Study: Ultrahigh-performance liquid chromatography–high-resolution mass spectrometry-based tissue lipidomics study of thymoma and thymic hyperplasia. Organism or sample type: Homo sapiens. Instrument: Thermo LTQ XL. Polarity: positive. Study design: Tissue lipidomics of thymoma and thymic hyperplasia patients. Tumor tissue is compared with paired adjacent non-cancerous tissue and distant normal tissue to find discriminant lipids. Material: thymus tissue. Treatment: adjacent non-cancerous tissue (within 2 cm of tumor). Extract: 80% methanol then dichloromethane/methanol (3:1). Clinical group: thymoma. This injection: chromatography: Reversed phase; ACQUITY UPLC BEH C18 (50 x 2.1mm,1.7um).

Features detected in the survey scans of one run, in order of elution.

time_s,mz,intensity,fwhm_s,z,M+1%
885,923.770,5.1e3,20,-,-
885,1026.825,4.1e3,11,-,-
885,1044.765,4.1e3,15,1,56
885,429.295,3.8e3,16,-,-
885,960.727,3.5e3,4,-,-
885,618.183,3.3e3,16,-,-
885,965.909,3.0e3,11,-,-
885,601.521,2.8e3,47,-,-
886,878.696,1.8e4,6,1,54
886,871.644,1.7e4,7,1,35
886,608.595,6.7e3,7,1,46
886,1000.814,3.9e3,39,-,-
886,167.154,3.5e3,23,-,-
886,698.591,3.2e3,42,-,-
886,939.630,2.8e3,4,-,-
887,833.706,1.3e4,6,1,54
887,643.632,7.6e3,63,-,-
887,673.538,5.6e3,34,-,-
887,178.037,5.1e3,120,-,-
887,538.518,2.7e3,8,-,-
888,598.575,2.0e4,41,-,-
888,920.751,9.7e3,14,1,45
888,802.713,6.4e3,7,-,-
888,640.621,4.7e3,40,1,43
888,1025.822,4.7e3,9,-,-
888,998.796,3.3e3,19,-,-
888,738.621,3.1e3,29,-,-
889,620.632,3.4e4,6,1,37
889,946.766,7.7e3,14,1,80
889,710.515,5.9e3,42,-,-
889,679.669,4.9e3,4,-,-
889,139.049,3.5e3,51,-,-
890,619.525,2.9e4,7,1,28
890,667.506,1.9e4,7,1,32
890,634.611,1.7e4,7,1,39
890,846.618,1.4e4,14,-,-
890,579.532,9.8e3,6,-,-
890,223.148,8.7e3,111,-,-
890,852.681,7.5e3,6,1,57
890,635.499,6.0e3,7,-,-
890,802.663,5.6e3,5,-,-
890,663.452,5.5e3,16,-,-
890,878.740,4.8e3,21,-,-
890,812.694,4.5e3,10,-,-
890,112.050,3.1e3,33,-,-
891,680.478,3.6e4,20,1,40
891,948.782,1.6e4,15,-,-
891,550.626,1.4e4,33,1,38
891,974.798,1.3e4,13,1,66
891,776.650,9.5e3,7,1,70
891,628.548,8.5e3,80,1,49
891,736.540,8.2e3,34,1,43
891,600.517,7.6e3,17,-,-
891,599.578,7.1e3,51,-,-
891,722.626,6.6e3,7,1,43
891,801.486,6.0e3,5,1,48
891,850.710,5.6e3,10,-,-
891,828.680,5.2e3,11,-,-
891,735.492,4.5e3,6,-,-
891,996.307,4.1e3,8,1,93
891,123.091,3.5e3,42,-,-
891,936.762,3.2e3,15,1,70
892,666.601,3.9e4,7,1,37
892,684.611,2.9e4,17,1,40
892,694.631,1.6e4,7,1,41
892,636.627,1.5e4,7,1,48
892,251.143,1.2e4,119,-,-
892,568.564,1.0e4,54,-,-
892,718.595,9.7e3,36,-,-
892,198.653,6.2e3,19,-,-
892,732.610,5.5e3,18,-,-
892,194.060,5.3e3,92,-,-
892,487.037,3.9e3,16,-,-
892,780.631,3.9e3,53,-,-
892,228.195,3.9e3,28,-,-
892,754.653,3.8e3,68,-,-
892,712.606,3.2e3,41,-,-
892,824.694,3.1e3,17,-,-
892,636.554,2.9e3,43,-,-
892,687.552,2.8e3,26,-,-
892,822.678,2.8e3,4,-,-
893,656.580,2.2e4,32,1,41
893,854.697,1.1e4,7,1,43
893,645.540,6.5e3,6,-,-
893,831.690,4.7e3,8,-,-
893,764.572,3.2e3,27,-,-
893,835.718,2.7e3,20,-,-
894,846.714,4.3e3,14,-,-
894,726.621,3.8e3,72,-,-
894,610.538,3.6e3,35,-,-
895,1136.800,2.8e4,7,1,71
895,1153.826,1.0e4,5,1,53
895,876.725,6.1e3,11,1,62
895,705.720,3.4e3,5,-,-
895,566.548,3.1e3,67,-,-
895,1158.783,3.0e3,4,1,75
896,834.717,5.4e3,14,-,-
896,1001.820,3.8e3,27,-,-
897,798.678,1.2e4,7,1,42
897,580.600,6.7e3,6,1,45
